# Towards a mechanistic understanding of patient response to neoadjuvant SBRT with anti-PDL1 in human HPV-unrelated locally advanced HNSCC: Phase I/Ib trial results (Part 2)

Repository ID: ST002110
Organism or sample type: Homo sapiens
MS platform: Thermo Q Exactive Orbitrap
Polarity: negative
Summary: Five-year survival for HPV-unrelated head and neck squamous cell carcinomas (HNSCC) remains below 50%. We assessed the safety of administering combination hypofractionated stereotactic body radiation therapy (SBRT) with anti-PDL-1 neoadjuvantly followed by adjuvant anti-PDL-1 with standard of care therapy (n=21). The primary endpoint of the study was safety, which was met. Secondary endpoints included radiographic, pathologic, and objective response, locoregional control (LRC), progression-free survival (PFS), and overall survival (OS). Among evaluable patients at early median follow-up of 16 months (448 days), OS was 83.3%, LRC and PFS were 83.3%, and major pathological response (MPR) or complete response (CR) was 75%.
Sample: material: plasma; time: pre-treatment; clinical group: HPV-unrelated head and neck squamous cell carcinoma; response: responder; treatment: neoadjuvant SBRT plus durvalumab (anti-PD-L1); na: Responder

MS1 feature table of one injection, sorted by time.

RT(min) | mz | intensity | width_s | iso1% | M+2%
2.47 | 239.059 | 1.1e5 | 2 | - | -
2.47 | 263.080 | 1.6e4 | 10 | - | -
2.49 | 114.018 | 1.9e4 | 12 | - | -
2.50 | 254.116 | 1.4e4 | 12 | - | -
2.50 | 178.049 | 1.2e4 | 3 | - | -
2.51 | 211.062 | 1.3e4 | 4 | - | -
2.51 | 213.185 | 1.4e5 | 2 | - | -
2.52 | 255.100 | 1.4e4 | 5 | - | -
2.54 | 277.217 | 1.3e5 | 2 | - | -
2.54 | 169.034 | 1.8e4 | 8 | - | -
2.54 | 235.037 | 1.4e4 | 3 | - | -
2.54 | 126.008 | 1.4e4 | 6 | - | -
2.54 | 100.022 | 1.3e4 | 3 | - | -
2.55 | 114.008 | 6.8e4 | 5 | - | -
2.55 | 141.029 | 1.5e4 | 4 | - | -
2.55 | 122.054 | 1.4e4 | 13 | - | -
2.55 | 182.035 | 1.3e4 | 2 | - | -
2.55 | 103.029 | 1.3e4 | 5 | - | -
2.56 | 476.278 | 5.9e4 | 4 | 29 | -
2.56 | 297.243 | 2.9e4 | 2 | - | -
2.56 | 843.595 | 1.7e4 | 2 | - | -
2.56 | 136.890 | 1.6e4 | 2 | - | -
2.56 | 111.055 | 1.6e4 | 21 | - | -
2.57 | 391.316 | 4.8e4 | 32 | - | -
2.58 | 239.201 | 4.3e4 | 2 | - | -
2.58 | 121.028 | 2.7e4 | 4 | - | -
2.58 | 174.049 | 1.7e4 | 4 | - | -
2.58 | 819.593 | 1.5e4 | 6 | - | -
2.58 | 187.098 | 1.3e4 | 2 | - | -
2.58 | 826.560 | 1.1e4 | 7 | - | -
2.58 | 377.300 | 1.9e4 | 15 | - | -
2.58 | 164.057 | 1.9e4 | 8 | - | -
2.58 | 279.111 | 1.5e4 | 3 | - | -
2.58 | 275.080 | 1.4e4 | 10 | - | -
2.59 | 449.294 | 1.5e4 | 8 | - | -
2.60 | 224.032 | 1.6e4 | 9 | - | -
2.60 | 143.047 | 1.4e4 | 7 | - | -
2.60 | 173.070 | 1.3e4 | 3 | - | -
2.60 | 211.049 | 1.2e4 | 8 | - | -
2.60 | 193.051 | 1.1e4 | 3 | - | -
2.61 | 828.576 | 1.5e4 | 11 | - | -
2.61 | 211.062 | 1.5e4 | 8 | - | -
2.62 | 885.550 | 7.7e4 | 15 | 58 | 18
2.62 | 198.029 | 1.9e4 | 10 | - | -
2.62 | 166.061 | 1.8e4 | 6 | - | -
2.62 | 203.068 | 1.7e4 | 8 | - | -
2.62 | 191.020 | 1.6e4 | 8 | - | -
2.62 | 228.064 | 1.3e4 | 8 | - | -
2.62 | 178.036 | 1.3e4 | 5 | - | -
2.62 | 182.034 | 1.1e4 | 4 | - | -
2.65 | 115.050 | 1.9e4 | 24 | - | -
2.65 | 241.217 | 1.4e4 | 7 | - | -
2.65 | 122.022 | 1.4e4 | 2 | - | -
2.65 | 151.014 | 1.1e4 | 4 | - | -
2.65 | 189.060 | 1.1e4 | 2 | - | -
2.65 | 112.014 | 1.1e4 | 3 | - | -
2.66 | 154.027 | 4.3e4 | 2 | - | -
2.69 | 790.561 | 2.0e4 | 25 | - | -
2.69 | 195.030 | 1.6e4 | 10 | - | -
2.69 | 203.093 | 1.6e4 | 11 | - | -
2.69 | 377.289 | 1.5e4 | 19 | - | -
2.69 | 443.242 | 1.4e4 | 8 | - | -
2.69 | 226.061 | 1.3e4 | 8 | - | -
2.69 | 150.041 | 1.1e4 | 6 | - | -
2.69 | 197.065 | 1.0e4 | 2 | - | -
2.70 | 154.027 | 4.7e4 | 2 | - | -
2.70 | 174.049 | 1.6e4 | 5 | - | -
2.70 | 162.017 | 1.4e4 | 8 | - | -
2.70 | 263.080 | 1.3e4 | 5 | - | -
2.70 | 185.010 | 1.2e4 | 4 | - | -
2.70 | 188.033 | 1.3e4 | 2 | - | -
2.70 | 255.100 | 1.2e4 | 4 | - | -
2.70 | 232.037 | 1.2e4 | 4 | - | -
2.71 | 114.008 | 6.5e4 | 10 | - | -
2.71 | 583.512 | 4.2e4 | 2 | - | -
2.71 | 136.890 | 2.5e4 | 14 | - | -
2.71 | 830.592 | 2.5e4 | 38 | - | -
2.71 | 109.027 | 2.2e4 | 4 | - | -
2.71 | 179.020 | 1.9e4 | 8 | - | -
2.71 | 147.006 | 1.7e4 | 8 | - | -
2.71 | 166.025 | 1.7e4 | 3 | - | -
2.71 | 83.000 | 1.7e4 | 5 | - | -
2.71 | 184.038 | 1.5e4 | 9 | - | -
2.71 | 141.029 | 1.5e4 | 7 | - | -
2.71 | 139.014 | 1.4e4 | 7 | - | -
2.71 | 164.057 | 1.4e4 | 6 | - | -
2.71 | 110.023 | 1.3e4 | 2 | - | -
2.71 | 193.072 | 1.2e4 | 11 | - | -
2.71 | 241.120 | 1.2e4 | 5 | - | -
2.72 | 792.531 | 2.0e4 | 24 | - | -
2.73 | 121.028 | 3.3e4 | 5 | - | -
2.73 | 265.148 | 1.2e4 | 6 | - | -
2.73 | 864.576 | 1.2e4 | 3 | - | -
2.74 | 376.297 | 1.5e5 | 47 | - | -
2.74 | 816.576 | 1.0e5 | 36 | 51 | -
2.74 | 818.590 | 4.5e4 | 25 | - | -
2.74 | 761.582 | 4.1e4 | 13 | 55 | -
2.74 | 803.564 | 3.4e4 | 15 | - | -
2.74 | 804.575 | 3.2e4 | 13 | - | -
2.74 | 835.535 | 3.1e4 | 9 | 49 | -
2.74 | 861.550 | 3.0e4 | 10 | - | -
2.74 | 868.607 | 2.3e4 | 23 | - | -
2.74 | 747.566 | 2.3e4 | 24 | - | -
2.74 | 366.268 | 2.1e4 | 16 | - | -
2.74 | 828.575 | 1.8e4 | 11 | - | -
2.74 | 202.109 | 1.4e4 | 4 | - | -
2.74 | 112.984 | 1.4e4 | 2 | - | -
2.74 | 831.595 | 1.3e4 | 4 | - | -
2.74 | 776.545 | 1.2e4 | 4 | - | -
2.76 | 192.052 | 1.5e4 | 3 | - | -
2.76 | 221.121 | 1.5e4 | 14 | - | -
2.76 | 166.061 | 1.3e4 | 5 | - | -
2.77 | 185.070 | 1.2e4 | 5 | - | -
2.77 | 254.116 | 9.1e3 | 3 | - | -
2.77 | 239.059 | 5.3e4 | 2 | - | -
2.77 | 609.528 | 4.0e4 | 2 | - | -
2.77 | 131.060 | 1.0e4 | 4 | - | -
2.78 | 445.332 | 3.5e4 | 2 | - | -
2.81 | 241.217 | 1.1e5 | 3 | - | -
2.81 | 845.609 | 2.2e4 | 25 | - | -
2.83 | 114.008 | 5.9e4 | 6 | - | -
2.83 | 127.015 | 1.3e4 | 8 | - | -
2.83 | 209.046 | 1.3e4 | 3 | - | -
2.83 | 228.100 | 1.3e4 | 6 | - | -
2.83 | 162.053 | 1.2e4 | 6 | - | -
2.83 | 844.607 | 4.4e4 | 38 | - | -
2.83 | 826.560 | 2.4e4 | 12 | - | -
2.83 | 172.070 | 2.4e4 | 21 | - | -
2.83 | 187.098 | 2.1e4 | 14 | - | -
2.83 | 278.116 | 2.1e4 | 13 | - | -
2.83 | 325.184 | 1.8e4 | 18 | - | -
2.83 | 255.100 | 1.7e4 | 5 | - | -
2.83 | 284.267 | 1.5e4 | 14 | - | -
2.83 | 141.029 | 1.4e4 | 3 | - | -
2.83 | 276.100 | 1.3e4 | 3 | - | -
2.83 | 218.104 | 1.3e4 | 3 | - | -
2.83 | 173.029 | 1.2e4 | 3 | - | -
2.85 | 188.033 | 1.1e4 | 3 | - | -
2.87 | 305.248 | 6.7e4 | 2 | - | -
2.87 | 178.049 | 1.1e4 | 2 | - | -
2.89 | 157.027 | 2.1e4 | 7 | - | -
2.89 | 152.009 | 1.9e4 | 8 | - | -
2.89 | 112.014 | 1.8e4 | 4 | - | -
2.89 | 166.025 | 1.6e4 | 2 | - | -
2.89 | 145.022 | 1.5e4 | 12 | - | -
2.89 | 173.029 | 1.5e4 | 2 | - | -
2.89 | 247.073 | 1.3e4 | 3 | - | -
2.89 | 179.021 | 2.1e4 | 7 | - | -
2.89 | 114.018 | 1.7e4 | 19 | - | -
2.89 | 236.057 | 1.6e4 | 5 | - | -
2.89 | 226.061 | 1.6e4 | 4 | - | -
2.89 | 232.037 | 1.5e4 | 7 | - | -
2.89 | 131.023 | 1.4e4 | 4 | - | -
2.91 | 267.233 | 9.1e4 | 2 | - | -
2.91 | 868.607 | 1.8e4 | 5 | - | -
2.91 | 452.278 | 1.7e4 | 4 | - | -
2.91 | 239.032 | 1.6e4 | 5 | - | -
2.91 | 377.300 | 1.3e4 | 3 | - | -
2.92 | 91.005 | 1.6e4 | 7 | - | -
2.92 | 174.053 | 1.6e4 | 18 | - | -
2.92 | 278.080 | 1.5e4 | 3 | - | -
2.93 | 478.294 | 2.8e4 | 5 | - | -
2.93 | 192.052 | 2.1e4 | 6 | - | -
2.93 | 109.014 | 1.9e4 | 7 | - | -
2.93 | 122.054 | 1.9e4 | 12 | - | -
2.93 | 211.049 | 1.9e4 | 6 | - | -
2.93 | 187.098 | 1.5e4 | 6 | - | -
2.93 | 366.268 | 1.5e4 | 2 | - | -
2.95 | 841.579 | 2.3e4 | 11 | - | -
2.95 | 127.016 | 1.5e4 | 5 | - | -
2.95 | 189.060 | 1.5e4 | 12 | - | -
2.96 | 186.053 | 1.8e4 | 3 | - | -
2.96 | 169.034 | 1.7e4 | 8 | - | -
2.96 | 173.070 | 1.7e4 | 5 | - | -
2.96 | 249.064 | 1.5e4 | 5 | - | -
2.97 | 331.264 | 4.2e4 | 2 | - | -
2.97 | 254.043 | 1.4e4 | 4 | - | -
2.98 | 311.295 | 6.4e4 | 3 | - | -
2.98 | 278.116 | 1.8e4 | 5 | - | -
2.98 | 170.071 | 1.8e4 | 15 | - | -
2.98 | 509.361 | 1.6e4 | 2 | - | -
2.99 | 179.022 | 1.6e4 | 5 | - | -
3.00 | 133.003 | 2.1e4 | 6 | - | -
3.00 | 110.043 | 1.8e4 | 4 | - | -
3.00 | 276.100 | 1.7e4 | 4 | - | -
3.00 | 109.027 | 1.6e4 | 2 | - | -
3.00 | 114.008 | 9.1e4 | 10 | - | -
3.00 | 164.057 | 1.9e4 | 7 | - | -
3.00 | 162.053 | 1.8e4 | 8 | - | -
3.00 | 238.073 | 1.6e4 | 3 | - | -
3.00 | 198.065 | 1.6e4 | 5 | - | -
3.00 | 193.051 | 1.5e4 | 3 | - | -
3.02 | 117.032 | 1.9e4 | 11 | - | -
3.02 | 151.014 | 1.9e4 | 3 | - | -
3.03 | 283.264 | 8.3e4 | 38 | - | -
3.03 | 840.576 | 4.3e4 | 17 | - | -
3.03 | 519.390 | 4.1e4 | 18 | - | -
3.03 | 155.001 | 3.2e4 | 29 | - | -
3.03 | 122.054 | 1.9e4 | 4 | - | -
3.03 | 191.020 | 1.8e4 | 5 | - | -
3.03 | 254.116 | 1.8e4 | 10 | - | -
3.04 | 215.104 | 2.7e4 | 21 | - | -
3.04 | 221.121 | 2.5e4 | 12 | - | -
3.04 | 174.005 | 2.3e4 | 9 | - | -
3.04 | 214.109 | 2.3e4 | 19 | - | -
3.04 | 278.116 | 2.1e4 | 4 | - | -
3.04 | 122.071 | 2.1e4 | 2 | - | -
3.04 | 253.809 | 2.1e4 | 4 | - | -
3.04 | 120.032 | 1.7e4 | 4 | - | -
3.04 | 160.910 | 1.6e4 | 4 | - | -
3.04 | 154.027 | 1.1e5 | 12 | - | -
3.04 | 114.018 | 1.7e4 | 6 | - | -
3.05 | 236.057 | 2.1e4 | 4 | - | -
3.05 | 209.046 | 1.9e4 | 12 | - | -
3.05 | 172.014 | 1.9e4 | 13 | - | -
3.06 | 114.008 | 8.9e4 | 3 | - | -
3.06 | 268.059 | 1.8e4 | 9 | - | -
3.06 | 125.054 | 1.5e4 | 27 | - | -
3.06 | 173.070 | 2.1e4 | 2 | - | -
3.06 | 158.911 | 2.0e4 | 11 | - | -
3.07 | 154.027 | 9.4e4 | 2 | - | -
3.09 | 147.006 | 2.8e4 | 18 | - | -
3.09 | 109.027 | 2.3e4 | 4 | - | -
3.09 | 175.037 | 2.1e4 | 7 | - | -
3.09 | 278.079 | 2.0e4 | 7 | - | -
3.09 | 82.016 | 1.5e5 | 46 | - | -
3.09 | 585.528 | 1.4e5 | 2 | 49 | -
3.09 | 511.473 | 1.2e5 | 2 | - | -
3.09 | 351.221 | 8.2e4 | 2 | - | -
3.09 | 123.006 | 8.0e4 | 46 | - | -
3.09 | 77.013 | 6.8e4 | 10 | - | -
3.09 | 100.014 | 6.5e4 | 38 | - | -
3.09 | 167.020 | 5.8e4 | 2 | - | -
3.09 | 301.238 | 5.5e4 | 2 | - | -
3.09 | 134.022 | 5.0e4 | 6 | - | -
3.09 | 164.033 | 4.5e4 | 44 | - | -
3.09 | 99.990 | 4.2e4 | 2 | - | -
3.09 | 217.047 | 3.3e4 | 17 | - | -
3.09 | 109.014 | 3.2e4 | 10 | - | -
3.09 | 417.341 | 3.1e4 | 2 | - | -
3.09 | 127.016 | 3.0e4 | 11 | - | -
3.09 | 198.065 | 3.0e4 | 10 | - | -
3.09 | 117.032 | 2.9e4 | 5 | - | -
3.09 | 124.027 | 2.9e4 | 5 | - | -
3.09 | 195.054 | 2.8e4 | 15 | - | -
3.09 | 137.009 | 2.8e4 | 15 | - | -
3.09 | 260.069 | 2.7e4 | 15 | - | -
3.09 | 211.049 | 2.6e4 | 9 | - | -
3.09 | 179.020 | 2.6e4 | 7 | - | -
3.09 | 141.029 | 2.5e4 | 5 | - | -
3.09 | 178.036 | 2.5e4 | 9 | - | -
3.09 | 72.992 | 2.4e4 | 13 | - | -
3.09 | 214.048 | 2.4e4 | 5 | - | -
3.09 | 122.022 | 2.4e4 | 18 | - | -
3.09 | 182.034 | 2.3e4 | 16 | - | -
3.09 | 157.027 | 2.2e4 | 12 | - | -
3.09 | 212.021 | 2.2e4 | 4 | - | -
3.09 | 126.008 | 2.1e4 | 18 | - | -
3.09 | 212.076 | 2.0e4 | 6 | - | -
3.09 | 200.045 | 1.9e4 | 4 | - | -
3.09 | 181.015 | 1.9e4 | 4 | - | -
3.10 | 277.095 | 2.7e4 | 9 | - | -
3.10 | 173.029 | 2.4e4 | 8 | - | -
3.10 | 174.017 | 2.2e4 | 18 | - | -
3.10 | 194.021 | 2.1e4 | 12 | - | -
3.11 | 179.023 | 2.8e4 | 8 | - | -
3.11 | 249.053 | 2.5e4 | 10 | - | -
3.11 | 247.048 | 2.0e4 | 6 | - | -
3.13 | 178.049 | 2.2e4 | 7 | - | -
3.13 | 327.254 | 5.6e4 | 2 | - | -
3.13 | 230.068 | 2.3e4 | 15 | - | -
3.14 | 611.544 | 1.3e5 | 2 | 43 | -
3.14 | 134.893 | 1.3e5 | 3 | - | -
3.14 | 563.504 | 9.9e4 | 2 | - | -
3.14 | 377.236 | 9.2e4 | 2 | - | -
3.14 | 136.890 | 3.7e4 | 6 | - | -
3.14 | 509.361 | 2.9e4 | 8 | - | -
3.14 | 158.911 | 2.2e4 | 5 | - | -
3.15 | 317.225 | 4.3e4 | 2 | - | -
3.15 | 114.018 | 2.0e4 | 10 | - | -
3.15 | 365.264 | 8.8e4 | 6 | - | -
3.15 | 367.261 | 3.4e4 | 18 | - | -
3.15 | 325.184 | 2.5e4 | 13 | - | -
3.15 | 199.081 | 2.4e4 | 5 | - | -
3.15 | 160.910 | 2.2e4 | 5 | - | -
3.15 | 164.082 | 1.7e4 | 3 | - | -
3.16 | 265.148 | 2.2e4 | 4 | - | -
3.16 | 135.944 | 2.2e4 | 3 | - | -
3.16 | 254.116 | 2.1e4 | 4 | - | -
3.16 | 279.075 | 2.4e4 | 7 | - | -
3.16 | 175.049 | 2.2e4 | 3 | - | -
3.18 | 114.008 | 9.9e4 | 4 | - | -
3.18 | 534.408 | 3.8e4 | 18 | - | -
3.18 | 174.066 | 2.5e4 | 11 | - | -
3.18 | 268.095 | 2.5e4 | 6 | - | -
3.18 | 186.053 | 2.4e4 | 10 | - | -
3.18 | 818.588 | 2.2e4 | 5 | - | -
3.18 | 191.093 | 2.1e4 | 4 | - | -
3.18 | 256.058 | 2.0e4 | 5 | - | -
3.18 | 172.070 | 3.6e4 | 12 | - | -
3.18 | 277.059 | 2.4e4 | 3 | - | -
3.18 | 274.085 | 2.2e4 | 2 | - | -
3.20 | 307.264 | 6.6e4 | 2 | - | -
3.20 | 170.071 | 2.3e4 | 12 | - | -
3.20 | 154.027 | 1.3e5 | 7 | - | -
3.20 | 127.015 | 2.8e4 | 5 | - | -
3.20 | 262.048 | 2.2e4 | 7 | - | -
3.21 | 164.009 | 2.0e4 | 3 | - | -
3.22 | 136.890 | 2.1e4 | 3 | - | -
3.22 | 141.029 | 1.7e4 | 2 | - | -
3.24 | 151.014 | 2.2e4 | 4 | - | -
3.25 | 109.003 | 1.6e5 | 36 | - | -
3.25 | 121.998 | 1.3e5 | 23 | - | -
3.25 | 177.041 | 1.0e5 | 48 | - | -
3.25 | 117.044 | 4.3e4 | 40 | - | -
3.25 | 137.009 | 3.0e4 | 13 | - | -
3.25 | 122.022 | 3.0e4 | 12 | - | -
3.25 | 92.013 | 2.8e4 | 11 | - | -
3.25 | 109.027 | 2.6e4 | 4 | - | -
3.26 | 105.019 | 6.2e4 | 45 | - | -
3.26 | 118.014 | 6.1e4 | 41 | - | -
3.26 | 176.020 | 5.9e4 | 47 | - | -
3.26 | 146.009 | 4.0e4 | 32 | - | -
3.26 | 133.998 | 1.7e5 | 45 | - | -
3.26 | 225.052 | 1.3e5 | 36 | - | -
3.26 | 114.008 | 1.2e5 | 6 | - | -
3.26 | 148.033 | 1.1e5 | 47 | - | -
3.26 | 160.038 | 1.1e5 | 45 | - | -
3.26 | 160.014 | 8.9e4 | 47 | - | -
3.26 | 197.046 | 8.4e4 | 35 | - | -
3.26 | 144.039 | 6.8e4 | 43 | - | -
3.26 | 66.016 | 6.2e4 | 33 | - | -
3.26 | 196.050 | 5.9e4 | 35 | - | -
3.26 | 194.034 | 5.6e4 | 35 | - | -
3.26 | 179.056 | 5.2e4 | 47 | - | -
3.26 | 212.045 | 4.8e4 | 42 | - | -
3.26 | 184.038 | 4.0e4 | 17 | - | -
3.26 | 224.032 | 3.5e4 | 30 | - | -
3.26 | 247.073 | 3.3e4 | 32 | - | -
3.26 | 198.029 | 2.9e4 | 29 | - | -
3.26 | 268.095 | 2.6e4 | 7 | - | -
3.26 | 117.032 | 2.6e4 | 8 | - | -
3.26 | 136.998 | 2.5e4 | 3 | - | -
3.26 | 212.021 | 2.5e4 | 3 | - | -
3.26 | 268.059 | 2.3e4 | 4 | - | -
3.26 | 152.009 | 2.1e4 | 3 | - | -
3.26 | 196.045 | 2.0e4 | 3 | - | -
3.27 | 226.061 | 3.2e4 | 23 | - | -
3.27 | 162.053 | 2.8e4 | 18 | - | -
3.27 | 228.064 | 2.6e4 | 21 | - | -
3.27 | 253.048 | 2.2e4 | 3 | - | -
3.27 | 169.034 | 3.3e4 | 36 | - | -
3.27 | 236.032 | 2.5e4 | 5 | - | -
3.27 | 168.056 | 2.4e4 | 3 | - | -
3.28 | 134.893 | 1.5e5 | 1 | - | -
3.28 | 181.051 | 1.4e5 | 44 | - | -
3.28 | 193.026 | 1.3e5 | 35 | - | -
3.28 | 235.073 | 1.0e5 | 36 | - | -
3.28 | 269.248 | 7.7e4 | 3 | - | -
3.28 | 311.168 | 6.4e4 | 15 | - | -
3.28 | 233.058 | 6.3e4 | 19 | - | -
3.28 | 179.035 | 6.1e4 | 29 | - | -
3.28 | 212.068 | 5.4e4 | 39 | - | -
3.28 | 224.093 | 5.4e4 | 26 | - | -
3.28 | 208.026 | 5.2e4 | 35 | - | -
3.28 | 152.045 | 5.0e4 | 46 | - | -
3.28 | 135.055 | 4.1e4 | 52 | - | -
3.28 | 203.068 | 3.5e4 | 24 | - | -
3.28 | 164.057 | 3.5e4 | 16 | - | -
3.28 | 209.046 | 3.4e4 | 22 | - | -
3.28 | 183.018 | 2.8e4 | 3 | - | -
3.28 | 221.046 | 2.7e4 | 3 | - | -
3.28 | 254.043 | 2.7e4 | 3 | - | -
3.28 | 186.030 | 2.7e4 | 13 | - | -
3.28 | 175.037 | 2.6e4 | 8 | - | -
3.28 | 289.095 | 2.6e4 | 7 | - | -
3.28 | 240.052 | 2.6e4 | 3 | - | -
3.28 | 265.095 | 2.5e4 | 8 | - | -
3.30 | 183.054 | 1.1e5 | 44 | - | -
3.30 | 237.053 | 7.4e4 | 36 | - | -
3.30 | 211.062 | 3.2e4 | 36 | - | -
3.30 | 235.048 | 2.4e4 | 3 | - | -
3.31 | 131.011 | 1.5e5 | 36 | - | -
3.31 | 79.029 | 1.5e5 | 40 | - | -
3.31 | 155.023 | 1.4e5 | 44 | - | -
3.31 | 105.032 | 1.4e5 | 42 | - | -
3.31 | 119.047 | 1.2e5 | 47 | - | -
3.31 | 79.016 | 1.1e5 | 36 | - | -
3.31 | 145.027 | 9.2e4 | 45 | - | -
3.31 | 183.050 | 4.9e4 | 43 | - | -
3.31 | 159.054 | 4.8e4 | 36 | - | -
3.31 | 157.038 | 4.5e4 | 42 | - | -
3.31 | 193.039 | 3.9e4 | 6 | - | -
3.31 | 247.048 | 3.0e4 | 10 | - | -
3.31 | 109.027 | 2.6e4 | 4 | - | -
3.32 | 98.023 | 1.7e5 | 35 | - | -
3.32 | 123.019 | 1.6e5 | 45 | - | -
3.32 | 149.009 | 1.1e5 | 45 | - | -
3.32 | 140.009 | 5.1e4 | 38 | - | -
3.32 | 162.049 | 4.1e4 | 46 | - | -
